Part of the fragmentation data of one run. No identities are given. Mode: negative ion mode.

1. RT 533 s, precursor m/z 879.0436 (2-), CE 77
#1 223.0201 / 75
#2 305.0231 / 100
#3 387.0259 / 29

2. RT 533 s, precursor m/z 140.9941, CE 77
#1 59.0139 / 100

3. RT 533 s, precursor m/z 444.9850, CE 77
#1 59.0139 / 27
#2 116.9726 / 100
#3 141.0171 / 10
#4 162.0806 / 4
#5 221.1043 / 3
#6 411.0886 / 4
#7 438.1488 / 4

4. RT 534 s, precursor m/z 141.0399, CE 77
#1 59.0139 / 100

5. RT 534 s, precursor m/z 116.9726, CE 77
#1 59.0139 / 100
#2 73.0298 / 31
#3 116.9728 / 25

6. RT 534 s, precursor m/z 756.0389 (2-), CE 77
#1 151.1116 / 85
#2 154.1577 / 79
#3 222.5129 / 93
#4 333.2791 / 88
#5 333.6153 / 89
#6 362.0866 / 100
#7 599.7048 / 95
#8 1305.4944 / 96
#9 1378.1016 / 98

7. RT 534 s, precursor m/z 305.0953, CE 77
#1 59.0139 / 100
#2 141.0172 / 53

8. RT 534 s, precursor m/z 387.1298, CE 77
#1 59.0139 / 98
#2 141.0171 / 100

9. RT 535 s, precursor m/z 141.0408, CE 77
#1 59.0139 / 100

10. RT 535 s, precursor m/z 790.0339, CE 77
#1 472.9070 / 100
#2 704.6764 / 94

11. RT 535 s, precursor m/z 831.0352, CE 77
#1 94.2183 / 23
#2 114.2438 / 25
#3 141.0172 / 100
#4 257.2728 / 21
#5 738.9206 / 22

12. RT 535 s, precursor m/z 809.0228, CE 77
#1 131.0657 / 83
#2 450.3900 / 99
#3 514.5746 / 91
#4 622.4617 / 100

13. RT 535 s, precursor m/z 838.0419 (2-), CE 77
#1 223.0202 / 100
#2 305.0215 / 99
#3 346.1272 / 16
#4 387.0271 / 58
#5 469.0326 / 24
#6 679.0633 / 16
#7 1041.3676 / 16

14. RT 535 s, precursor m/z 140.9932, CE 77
#1 59.0139 / 100

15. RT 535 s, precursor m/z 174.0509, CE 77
#1 59.0139 / 10
#2 92.0476 / 100

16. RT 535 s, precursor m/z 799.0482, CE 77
#1 141.0171 / 100
#2 142.0203 / 17
#3 143.0216 / 19
#4 223.0208 / 10
#5 224.0249 / 3
#6 225.0253 / 5
#7 305.0235 / 6
#8 306.0255 / 2
#9 307.0279 / 4

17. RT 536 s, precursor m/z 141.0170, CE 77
#1 59.0139 / 100

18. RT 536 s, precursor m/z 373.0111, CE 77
#1 59.0139 / 100
#2 127.0015 / 75
#3 141.0172 / 53

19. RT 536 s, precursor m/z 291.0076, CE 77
#1 59.0139 / 100
#2 127.0014 / 44
#3 141.0171 / 21

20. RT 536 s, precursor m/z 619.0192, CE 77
#1 127.0014 / 61
#2 141.0171 / 100
#3 209.0046 / 7
#4 223.0205 / 8
#5 291.0085 / 4
#6 305.0239 / 2

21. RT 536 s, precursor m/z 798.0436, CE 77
#1 141.0171 / 100
#2 142.0204 / 25
#3 223.0203 / 13
#4 224.0234 / 5
#5 305.0233 / 7
#6 306.0261 / 5

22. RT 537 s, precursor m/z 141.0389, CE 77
#1 59.0139 / 100

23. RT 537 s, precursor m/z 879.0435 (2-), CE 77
#1 223.0201 / 68
#2 305.0230 / 100
#3 387.0263 / 32
#4 469.0318 / 2

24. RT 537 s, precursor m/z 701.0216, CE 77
#1 127.0014 / 52
#2 141.0171 / 100
#3 209.0042 / 8
#4 223.0203 / 8
#5 291.0080 / 4
#6 305.0229 / 3

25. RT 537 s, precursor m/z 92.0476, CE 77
#1 47.4581 / 2
#2 47.9346 / 2
#3 48.9679 / 3
#4 57.3958 / 3
#5 92.0477 / 100

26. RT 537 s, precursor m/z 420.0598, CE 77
#1 59.0138 / 45
#2 92.0476 / 100
#3 141.0169 / 27
#4 157.8738 / 4
#5 174.0509 / 62
#6 197.1574 / 5
#7 410.0938 / 4

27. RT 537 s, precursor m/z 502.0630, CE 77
#1 59.0139 / 67
#2 59.0685 / 7
#3 74.9382 / 5
#4 92.0476 / 100
#5 141.0173 / 54
#6 174.0506 / 94

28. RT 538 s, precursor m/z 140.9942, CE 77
#1 59.0139 / 100

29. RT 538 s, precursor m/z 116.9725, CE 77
#1 59.0140 / 100
#2 73.0297 / 43
#3 102.8901 / 22
#4 116.9728 / 27

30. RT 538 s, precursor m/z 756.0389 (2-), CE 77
#1 158.0406 / 78
#2 159.2077 / 100
#3 689.4817 / 76
#4 1203.5074 / 92

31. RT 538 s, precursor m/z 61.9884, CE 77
#1 40.6773 / 1
#2 43.4217 / 1
#3 45.9935 / 7
#4 61.9885 / 100

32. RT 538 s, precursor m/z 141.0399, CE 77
#1 59.0139 / 100

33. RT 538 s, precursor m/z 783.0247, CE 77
#1 127.0014 / 48
#2 141.0171 / 100
#3 181.1976 / 2
#4 209.0039 / 9
#5 223.0204 / 12
#6 291.0082 / 10
#7 305.0236 / 8
#8 735.5268 / 2

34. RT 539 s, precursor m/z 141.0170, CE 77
#1 59.0139 / 100

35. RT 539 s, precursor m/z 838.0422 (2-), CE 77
#1 150.4802 / 43
#2 223.0196 / 59
#3 260.4868 / 41
#4 305.0225 / 100
#5 322.9709 / 37
#6 334.1415 / 41
#7 359.7565 / 45
#8 387.0258 / 77
#9 604.3155 / 49

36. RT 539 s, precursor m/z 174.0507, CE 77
#1 59.0139 / 9
#2 92.0477 / 100

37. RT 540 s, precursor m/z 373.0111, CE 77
#1 59.0139 / 100
#2 127.0014 / 85
#3 141.0171 / 61

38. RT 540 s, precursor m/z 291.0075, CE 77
#1 59.0139 / 100
#2 127.0014 / 61
#3 141.0172 / 26
#4 145.0128 / 2
#5 153.8756 / 2

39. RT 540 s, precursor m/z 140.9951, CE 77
#1 59.0139 / 100

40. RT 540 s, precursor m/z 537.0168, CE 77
#1 59.0139 / 66
#2 127.0015 / 80
#3 141.0171 / 100
#4 209.0052 / 4
#5 223.0201 / 5

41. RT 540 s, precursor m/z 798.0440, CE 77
#1 141.0171 / 100
#2 142.0204 / 24
#3 223.0200 / 12
#4 224.0235 / 4
#5 305.0237 / 7
#6 306.0260 / 5

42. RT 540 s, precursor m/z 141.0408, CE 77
#1 59.0139 / 100

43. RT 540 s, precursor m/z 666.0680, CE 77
#1 92.0475 / 82
#2 141.0171 / 90
#3 174.0507 / 100
#4 223.0212 / 6
#5 256.0540 / 6
#6 338.0580 / 5
#7 360.4453 / 4

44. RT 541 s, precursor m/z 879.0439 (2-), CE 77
#1 223.0202 / 67
#2 305.0231 / 100
#3 387.0261 / 31
#4 469.0304 / 3

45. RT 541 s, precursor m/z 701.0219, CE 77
#1 127.0014 / 54
#2 141.0171 / 100
#3 209.0052 / 9
#4 223.0195 / 8
#5 291.0079 / 4
#6 305.0243 / 3

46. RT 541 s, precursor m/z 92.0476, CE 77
#1 92.0477 / 100

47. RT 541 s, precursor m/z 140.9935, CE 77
#1 59.0139 / 100

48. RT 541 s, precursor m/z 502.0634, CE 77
#1 59.0139 / 59
#2 92.0476 / 100
#3 141.0171 / 50
#4 174.0507 / 76
#5 467.7946 / 4

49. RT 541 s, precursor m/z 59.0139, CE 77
#1 44.2737 / 45
#2 59.0140 / 100

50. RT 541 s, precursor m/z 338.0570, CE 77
#1 59.0140 / 27
#2 92.0476 / 100
#3 141.0172 / 8
#4 174.0506 / 23

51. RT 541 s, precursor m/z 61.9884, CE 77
#1 45.9935 / 8
#2 61.9884 / 100

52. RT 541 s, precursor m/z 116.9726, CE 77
#1 58.6287 / 15
#2 59.0139 / 100
#3 67.1163 / 15
#4 72.6395 / 15
#5 73.0296 / 26

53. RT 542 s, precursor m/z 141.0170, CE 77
#1 59.0139 / 100

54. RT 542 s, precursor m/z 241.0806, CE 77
#1 88.0405 / 18
#2 115.0880 / 11
#3 159.0778 / 100
#4 167.9706 / 5

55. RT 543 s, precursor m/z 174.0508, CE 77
#1 59.0140 / 11
#2 92.0477 / 100

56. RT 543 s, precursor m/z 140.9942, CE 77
#1 59.0140 / 100

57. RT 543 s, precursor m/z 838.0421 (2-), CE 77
#1 177.9662 / 97
#2 185.0645 / 98
#3 289.4858 / 96
#4 304.5216 / 83
#5 463.2944 / 100
#6 499.1137 / 85
#7 556.2045 / 93
#8 964.2620 / 95
#9 1431.2858 / 87

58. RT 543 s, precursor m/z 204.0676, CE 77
#1 55.1200 / 3
#2 72.7061 / 3
#3 76.0316 / 75
#4 122.0646 / 100

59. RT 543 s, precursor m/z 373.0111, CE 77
#1 59.0139 / 100
#2 127.0015 / 79
#3 141.0173 / 55

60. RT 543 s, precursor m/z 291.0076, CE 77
#1 59.0139 / 100
#2 127.0014 / 49
#3 129.9508 / 2
#4 141.0171 / 22

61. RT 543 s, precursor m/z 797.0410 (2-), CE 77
#1 181.8648 / 2
#2 223.0202 / 82
#3 304.9783 / 4
#4 305.0233 / 100
#5 387.0262 / 14
#6 531.4459 / 2

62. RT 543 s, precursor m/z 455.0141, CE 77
#1 59.0139 / 100
#2 127.0015 / 86
#3 141.0172 / 82
#4 223.0182 / 2
#5 244.1279 / 2
#6 425.7155 / 2

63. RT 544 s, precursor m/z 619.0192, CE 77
#1 127.0015 / 59
#2 141.0171 / 100
#3 209.0046 / 7
#4 223.0212 / 4

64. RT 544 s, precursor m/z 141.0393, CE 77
#1 59.0139 / 100

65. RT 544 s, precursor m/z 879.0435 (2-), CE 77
#1 223.0203 / 77
#2 304.9785 / 6
#3 305.0228 / 100
#4 308.3824 / 3
#5 387.0258 / 32
#6 469.0374 / 3
#7 812.8845 / 3

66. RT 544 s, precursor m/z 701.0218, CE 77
#1 127.0015 / 48
#2 141.0171 / 100
#3 209.0055 / 6
#4 223.0208 / 11
#5 291.0069 / 6
#6 305.0219 / 2
#7 325.1646 / 2

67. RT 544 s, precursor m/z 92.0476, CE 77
#1 43.3374 / 1
#2 57.9387 / 1
#3 92.0476 / 100

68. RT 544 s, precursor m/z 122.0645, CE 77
#1 76.0316 / 100
#2 122.0645 / 17

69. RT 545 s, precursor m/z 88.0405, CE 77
#1 46.8575 / 5
#2 88.0405 / 100

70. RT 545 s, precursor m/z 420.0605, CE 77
#1 50.9112 / 18
#2 59.0141 / 36
#3 92.0476 / 100
#4 141.0167 / 25
#5 174.0512 / 73

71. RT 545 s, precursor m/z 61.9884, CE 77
#1 45.9935 / 8
#2 61.9885 / 100

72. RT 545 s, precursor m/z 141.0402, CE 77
#1 59.0139 / 100

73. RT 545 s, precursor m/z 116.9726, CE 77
#1 47.9400 / 22
#2 59.0140 / 100
#3 73.0296 / 53
#4 99.9263 / 25

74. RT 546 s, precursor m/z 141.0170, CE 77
#1 59.0139 / 100

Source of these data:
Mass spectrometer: Thermo Orbitrap Exploris 240
Run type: pooled QC
Sample: material: Bacterial cells
Title: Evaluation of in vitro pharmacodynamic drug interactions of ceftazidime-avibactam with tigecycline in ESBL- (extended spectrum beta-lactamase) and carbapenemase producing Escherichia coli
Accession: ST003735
